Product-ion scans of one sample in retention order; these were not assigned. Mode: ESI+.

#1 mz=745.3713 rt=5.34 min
321.9693 | 100%,
463.0792 | 97%,
529.9632 | 94%,
531.4670 | 99%,
563.9781 | 91%,
586.0728 | 96%,
597.1188 | 91%,
656.8354 | 91%,
659.5159 | 90%,
717.3578 | 97%

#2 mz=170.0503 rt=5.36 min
103.0529 | 16%,
105.0695 | 100%,
106.0667 | 16%,
142.0567 | 15%,
145.0396 | 20%,
147.0430 | 17%,
151.1448 | 17%,
161.0471 | 19%,
163.0045 | 19%,
165.9962 | 20%

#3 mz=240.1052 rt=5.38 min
91.0556 | 8%,
121.0307 | 8%,
157.0640 | 10%,
173.0942 | 8%,
189.0211 | 10%,
194.9662 | 8%,
195.0385 | 9%,
199.1091 | 8%,
226.1596 | 8%,
240.1029 | 100%

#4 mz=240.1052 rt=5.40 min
121.0986 | 9%,
123.0821 | 7%,
189.0231 | 8%,
194.9774 | 8%,
198.1134 | 8%,
214.0232 | 8%,
216.0485 | 8%,
235.1267 | 8%,
238.1384 | 13%,
240.1032 | 100%

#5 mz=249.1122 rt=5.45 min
112.9912 | 11%,
136.9794 | 11%,
161.0918 | 18%,
165.9969 | 11%,
170.0524 | 12%,
189.0207 | 28%,
203.1031 | 65%,
207.0333 | 20%,
231.0978 | 13%,
249.1089 | 100%

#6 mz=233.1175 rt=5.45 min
133.0498 | 8%,
170.0463 | 8%,
184.0067 | 8%,
186.9895 | 9%,
189.0211 | 52%,
192.0594 | 8%,
207.0316 | 31%,
209.0620 | 8%,
225.0412 | 12%,
233.1144 | 100%

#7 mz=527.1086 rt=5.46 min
228.0320 | 42%,
243.0566 | 15%,
279.1317 | 18%,
374.0042 | 15%,
378.0975 | 26%,
385.1747 | 16%,
397.0446 | 18%,
404.1067 | 16%,
507.9044 | 17%,
527.1051 | 100%

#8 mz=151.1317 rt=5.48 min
62.0381 | 6%,
91.0546 | 6%,
103.0529 | 12%,
105.0697 | 82%,
108.0795 | 10%,
120.0805 | 17%,
134.0963 | 33%,
135.1042 | 100%,
136.1080 | 18%,
151.1316 | 21%

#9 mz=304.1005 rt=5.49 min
105.0831 | 66%,
125.0683 | 73%,
135.0460 | 71%,
154.0778 | 65%,
157.0166 | 67%,
169.0829 | 65%,
173.0418 | 65%,
189.0266 | 100%,
207.0354 | 72%,
264.9593 | 76%

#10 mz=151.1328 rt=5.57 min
103.0513 | 4%,
105.0689 | 27%,
106.0741 | 7%,
120.0799 | 11%,
128.9867 | 5%,
134.0961 | 27%,
134.9465 | 5%,
135.1031 | 100%,
136.1081 | 12%,
151.1291 | 32%

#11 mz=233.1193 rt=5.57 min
105.0677 | 18%,
107.0487 | 13%,
173.0573 | 21%,
178.9450 | 12%,
184.0054 | 11%,
189.0195 | 68%,
200.0762 | 12%,
207.0331 | 100%,
225.0413 | 16%,
231.0547 | 13%

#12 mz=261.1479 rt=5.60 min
105.0668 | 20%,
107.0507 | 11%,
161.0547 | 10%,
203.1043 | 45%,
204.1021 | 17%,
223.1349 | 11%,
229.0659 | 11%,
232.1122 | 12%,
239.0520 | 11%,
261.1454 | 100%

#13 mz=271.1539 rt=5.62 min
136.0446 | 8%,
169.0129 | 8%,
193.1531 | 6%,
197.0894 | 7%,
207.0323 | 39%,
215.1192 | 6%,
217.8365 | 8%,
236.0919 | 8%,
247.1598 | 7%,
271.1514 | 100%

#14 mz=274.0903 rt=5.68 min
168.0794 | 3%,
189.0219 | 12%,
195.0403 | 5%,
196.0710 | 5%,
207.0338 | 13%,
213.0509 | 4%,
225.0414 | 4%,
235.0256 | 5%,
253.0379 | 3%,
274.0866 | 100%

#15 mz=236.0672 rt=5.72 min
141.0374 | 16%,
147.9808 | 18%,
148.1237 | 13%,
165.9935 | 17%,
189.0220 | 100%,
190.0285 | 16%,
195.0345 | 19%,
207.0338 | 66%,
208.0365 | 20%,
225.0439 | 20%

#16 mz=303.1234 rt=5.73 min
133.1056 | 100%,
155.0848 | 84%,
170.0598 | 84%,
173.0444 | 84%,
176.0787 | 89%,
177.0519 | 89%,
190.0485 | 91%,
203.0344 | 88%,
219.0807 | 93%,
252.0205 | 87%

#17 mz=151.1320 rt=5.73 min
103.0536 | 12%,
105.0697 | 34%,
113.0250 | 5%,
120.0780 | 17%,
121.0830 | 5%,
132.0016 | 5%,
134.0947 | 29%,
135.1041 | 100%,
136.1074 | 12%,
151.1300 | 18%

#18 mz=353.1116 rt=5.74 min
130.0626 | 11%,
165.1082 | 11%,
203.0363 | 99%,
221.0478 | 100%,
222.0532 | 24%,
223.0208 | 18%,
239.0566 | 35%,
254.9314 | 11%,
269.0730 | 12%,
323.9614 | 14%

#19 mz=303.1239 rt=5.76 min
107.0672 | 71%,
130.0626 | 84%,
170.0598 | 56%,
176.0101 | 55%,
207.0417 | 100%,
211.1534 | 56%,
236.0094 | 57%,
264.0366 | 62%,
265.0692 | 61%,
287.1551 | 55%

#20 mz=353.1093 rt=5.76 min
151.0029 | 17%,
179.0025 | 10%,
189.0191 | 12%,
203.0376 | 100%,
207.0291 | 11%,
221.0475 | 95%,
222.0534 | 9%,
239.0579 | 29%,
293.0020 | 9%,
338.1222 | 9%

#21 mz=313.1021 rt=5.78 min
110.0072 | 6%,
155.1221 | 6%,
189.0189 | 6%,
202.0863 | 10%,
225.0357 | 6%,
240.1704 | 6%,
242.0647 | 7%,
248.1716 | 7%,
292.0184 | 6%,
313.0982 | 100%

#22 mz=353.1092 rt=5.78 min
105.0707 | 11%,
119.0508 | 11%,
189.0231 | 16%,
203.0385 | 30%,
203.1962 | 10%,
221.0469 | 100%,
222.0539 | 22%,
239.0592 | 25%,
351.2136 | 15%,
353.1041 | 28%

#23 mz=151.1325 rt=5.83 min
103.0555 | 17%,
104.0188 | 7%,
105.0691 | 32%,
106.0734 | 7%,
120.0811 | 11%,
128.9664 | 8%,
134.0959 | 53%,
135.1042 | 100%,
136.1068 | 29%,
151.1310 | 38%

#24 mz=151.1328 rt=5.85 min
91.0552 | 12%,
105.0691 | 32%,
107.0818 | 5%,
120.0803 | 12%,
122.0971 | 5%,
134.0959 | 42%,
135.1035 | 100%,
136.1079 | 22%,
138.0880 | 6%,
147.0310 | 5%

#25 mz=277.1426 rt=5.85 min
105.0667 | 21%,
130.0642 | 19%,
189.0232 | 100%,
190.0228 | 29%,
207.0336 | 91%,
213.0523 | 24%,
225.0436 | 29%,
235.0313 | 21%,
275.1208 | 20%,
277.1396 | 42%

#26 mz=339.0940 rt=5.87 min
165.9952 | 10%,
176.0735 | 9%,
181.0143 | 11%,
189.0210 | 90%,
190.0257 | 35%,
207.0330 | 100%,
208.0354 | 18%,
225.0439 | 72%,
243.0574 | 9%,
337.1006 | 24%

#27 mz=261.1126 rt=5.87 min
113.0738 | 5%,
139.0345 | 7%,
176.9964 | 5%,
207.0383 | 12%,
219.0895 | 5%,
229.0932 | 5%,
248.0556 | 12%,
257.0564 | 6%,
259.1247 | 6%,
261.1097 | 100%

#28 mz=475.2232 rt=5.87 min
172.0820 | 10%,
243.0876 | 75%,
244.0887 | 8%,
261.1145 | 9%,
359.1339 | 11%,
377.1464 | 36%,
378.1495 | 8%,
379.1534 | 8%,
457.2059 | 17%,
475.2184 | 100%

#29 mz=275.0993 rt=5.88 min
189.0204 | 57%,
190.0286 | 27%,
195.0401 | 24%,
207.0343 | 100%,
208.0329 | 20%,
225.0442 | 38%,
231.0648 | 19%,
235.0279 | 38%,
253.0378 | 32%,
254.0774 | 17%

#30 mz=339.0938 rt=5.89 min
145.0291 | 10%,
147.9816 | 6%,
165.0214 | 7%,
187.0835 | 7%,
189.0226 | 62%,
207.0321 | 100%,
208.0336 | 8%,
225.0440 | 14%,
337.1027 | 8%,
339.0896 | 36%

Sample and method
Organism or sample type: Actinomyces meyeri
Instrument: maXis
Material: biofilm extract
Title: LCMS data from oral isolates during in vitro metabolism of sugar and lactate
